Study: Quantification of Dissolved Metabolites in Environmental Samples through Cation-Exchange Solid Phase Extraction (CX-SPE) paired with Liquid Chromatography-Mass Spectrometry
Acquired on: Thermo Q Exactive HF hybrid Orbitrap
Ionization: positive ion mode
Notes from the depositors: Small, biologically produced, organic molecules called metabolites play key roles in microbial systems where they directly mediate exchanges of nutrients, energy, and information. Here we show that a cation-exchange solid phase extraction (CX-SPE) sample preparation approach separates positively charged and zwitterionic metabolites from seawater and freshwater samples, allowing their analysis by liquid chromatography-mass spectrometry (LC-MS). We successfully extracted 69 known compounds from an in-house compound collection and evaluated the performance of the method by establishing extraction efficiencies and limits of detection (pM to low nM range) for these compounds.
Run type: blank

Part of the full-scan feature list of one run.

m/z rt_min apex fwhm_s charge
482.107 12.65 1.8e4 7 -
629.092 12.65 1.7e4 8 -
165.991 12.65 1.5e4 21 -
588.233 12.66 9.9e4 11 -
457.087 12.66 3.1e4 11 -
207.018 12.68 5.6e4 187 -
393.120 12.68 5.2e4 11 -
337.153 12.68 4.0e4 11 -
398.125 12.68 4.0e4 12 -
731.302 12.68 2.0e4 7 -
89.042 12.68 1.9e4 10 -
460.125 12.68 1.7e4 9 -
415.102 12.68 1.5e4 6 -
545.110 12.68 1.4e4 10 -
522.203 12.68 1.4e4 35 -
164.107 12.70 1.5e4 88 -
497.095 12.70 1.4e4 8 -
543.161 12.73 3.7e4 7 -
604.275 12.73 1.6e4 19 -
275.278 12.73 1.5e4 115 -
521.180 12.75 4.2e4 6 -
198.149 12.75 1.9e4 75 -
224.982 12.75 1.8e4 10 -
571.151 12.75 1.7e4 4 -
230.248 12.75 1.4e4 32 -
333.038 12.76 4.6e4 9 -
204.979 12.76 3.2e4 13 -
172.024 12.76 2.2e4 12 -
244.971 12.78 1.9e4 11 -
127.025 12.79 9.0e4 12 -
238.976 12.79 6.9e4 15 -
400.093 12.79 4.0e4 12 -
355.021 12.79 3.9e4 10 -
311.057 12.79 3.9e4 9 -
195.013 12.79 2.1e4 12 -
286.956 12.79 1.9e4 13 -
383.010 12.79 1.8e4 8 -
157.134 12.79 1.7e4 200 -
352.928 12.79 1.5e4 10 -
378.111 12.81 6.1e4 12 -
246.964 12.81 4.4e4 14 -
428.083 12.81 1.8e4 12 -
422.074 12.81 1.8e4 10 -
458.051 12.81 1.7e4 10 -
149.060 12.81 1.5e4 120 -
294.969 12.84 7.3e4 14 -
334.962 12.84 3.2e4 13 -
272.987 12.84 1.6e4 8 -
215.988 12.84 1.5e4 11 -
278.969 12.88 2.2e4 14 -
184.980 12.89 1.5e4 37 -
450.065 12.89 1.5e4 11 -
130.098 12.94 1.5e4 5 -
120.941 12.96 2.3e4 94 -
262.900 13.02 1.8e4 82 -
424.024 13.02 1.5e4 79 -
322.867 13.04 2.4e4 82 -
467.147 13.04 1.6e4 56 -
280.900 13.04 1.4e4 21 -
336.862 13.07 1.5e4 84 -
352.047 13.09 1.8e4 90 -
202.934 13.10 3.4e4 90 -
276.895 13.10 1.8e4 73 -
430.023 13.10 1.5e4 53 -
334.944 13.10 1.4e4 86 -
401.887 13.14 1.6e4 28 -
296.053 13.15 7.3e4 85 -
316.014 13.15 1.5e4 61 -
209.013 13.17 2.3e4 178 -
162.929 13.19 2.1e4 106 -
229.199 13.21 1.6e4 39 -
286.860 13.21 1.4e4 18 -
296.918 13.22 4.0e4 91 -
416.373 13.22 1.5e4 18 -
229.072 13.24 1.6e4 43 -
186.912 13.25 3.5e4 92 -
107.967 13.29 1.5e4 98 -
165.991 13.30 1.4e4 42 -
416.373 13.34 1.4e4 36 -
200.975 13.35 2.7e4 28 -
424.864 13.35 1.8e4 77 -
147.984 13.35 1.5e4 59 -
78.956 13.37 5.2e4 183 -
184.920 13.39 3.1e4 92 -
398.841 13.39 1.4e4 75 -
362.023 13.40 5.6e4 88 -
378.863 13.40 1.8e4 55 -
252.025 13.44 4.3e4 97 -
137.071 13.44 1.4e4 40 -
250.892 13.45 4.9e4 87 -
290.884 13.45 3.4e4 86 -
402.016 13.45 3.4e4 67 -
214.984 13.45 2.7e4 169 -
340.042 13.45 2.0e4 91 -
317.997 13.45 1.9e4 68 -
532.440 13.45 1.4e4 19 -
147.055 13.45 1.4e4 82 -
200.968 13.47 1.9e4 179 -
536.165 13.47 1.8e4 37 -
98.097 13.47 1.4e4 31 -
178.993 13.57 3.5e4 28 -
96.958 13.57 1.6e4 107 -
193.002 13.58 4.4e4 185 -
329.280 13.58 1.6e4 41 -
240.967 13.58 1.5e4 13 -
467.988 13.58 1.4e4 19 -
292.876 13.60 5.0e4 86 -
202.922 13.60 3.6e4 97 -
357.990 13.60 2.2e4 62 -
141.983 13.60 2.1e4 205 -
402.883 13.62 3.0e4 80 -
232.912 13.62 1.9e4 94 -
222.950 13.62 1.8e4 79 -
230.916 13.63 4.7e4 97 -
226.905 13.66 3.3e4 89 -
198.965 13.66 1.7e4 12 -
208.934 13.68 3.3e4 160 -
332.869 13.68 2.6e4 80 -
419.982 13.68 1.5e4 58 -
217.107 13.68 1.4e4 34 -
228.902 13.71 1.4e4 12 -
186.953 13.76 1.9e4 165 -
160.901 13.76 1.6e4 86 -
194.997 13.81 1.9e4 126 -
540.211 13.83 1.7e4 35 -
130.958 13.86 2.2e4 96 -
126.078 13.86 2.1e4 111 -
305.048 13.86 1.7e4 18 -
210.930 13.86 1.7e4 167 -
180.102 13.86 1.4e4 17 -
246.965 13.88 2.4e4 12 -
268.893 13.88 1.9e4 82 -
120.081 13.89 1.7e4 11 -
268.947 13.89 1.6e4 16 -
380.900 13.91 2.3e4 82 -
446.846 13.91 1.5e4 78 -
239.149 13.91 1.4e4 45 -
113.108 13.93 9.7e4 5 -
99.092 13.93 6.8e4 6 -
114.103 13.93 6.1e4 4 -
139.988 13.93 5.5e4 169 -
140.082 13.93 5.4e4 7 -
158.986 13.93 3.8e4 8 -
86.072 13.93 2.2e4 14 -
152.118 13.93 2.1e4 9 -
100.040 13.93 1.7e4 186 -
144.081 13.93 1.5e4 26 -
127.050 13.93 1.5e4 37 -
174.113 13.93 1.4e4 10 -
134.096 13.93 1.4e4 7 -
141.102 13.93 1.4e4 13 -
102.067 13.94 1.1e5 5 -
156.991 13.94 1.1e5 6 -
103.087 13.94 9.5e4 6 -
130.098 13.94 7.9e4 5 -
117.066 13.94 7.2e4 7 -
100.087 13.94 5.7e4 6 -
116.082 13.94 5.4e4 4 -
144.113 13.94 4.2e4 7 -
131.082 13.94 3.9e4 8 -
154.098 13.94 3.2e4 7 -
115.964 13.94 3.1e4 7 -
145.097 13.94 2.8e4 9 -
153.114 13.94 2.8e4 5 -
88.087 13.94 2.7e4 8 -
103.051 13.94 2.5e4 5 -
99.067 13.94 2.5e4 6 -
170.093 13.94 2.3e4 5 -
167.093 13.94 2.2e4 67 -
137.082 13.94 2.0e4 13 -
139.098 13.94 2.0e4 8 -
141.077 13.94 1.7e4 6 -
127.062 13.94 1.6e4 13 -
141.066 13.94 1.6e4 6 -
146.926 13.96 2.2e4 98 -
133.064 13.96 1.9e4 182 -
70.041 13.96 1.5e4 20 -
526.884 13.96 1.4e4 73 -
90.055 13.98 1.4e4 40 -
180.982 13.99 1.7e4 155 -
115.095 14.02 1.5e4 121 -
151.050 14.02 1.4e4 44 -
340.882 14.06 6.4e4 85 -
318.901 14.06 3.7e4 88 -
213.094 14.06 2.2e4 27 -
294.874 14.06 1.9e4 86 -
270.909 14.06 1.7e4 17 -
344.892 14.06 1.5e4 51 -
103.095 14.06 1.4e4 42 -
164.930 14.09 2.0e4 77 -
216.970 14.13 1.7e4 24 -
105.045 14.14 5.5e4 8 -
380.875 14.14 2.7e4 34 -
194.988 14.14 2.0e4 16 -
180.102 14.16 1.5e4 19 -
452.322 14.16 1.5e4 42 -
360.868 14.16 1.5e4 38 -
356.856 14.16 1.5e4 37 -
298.944 14.16 1.4e4 15 -
208.939 14.16 1.4e4 69 -
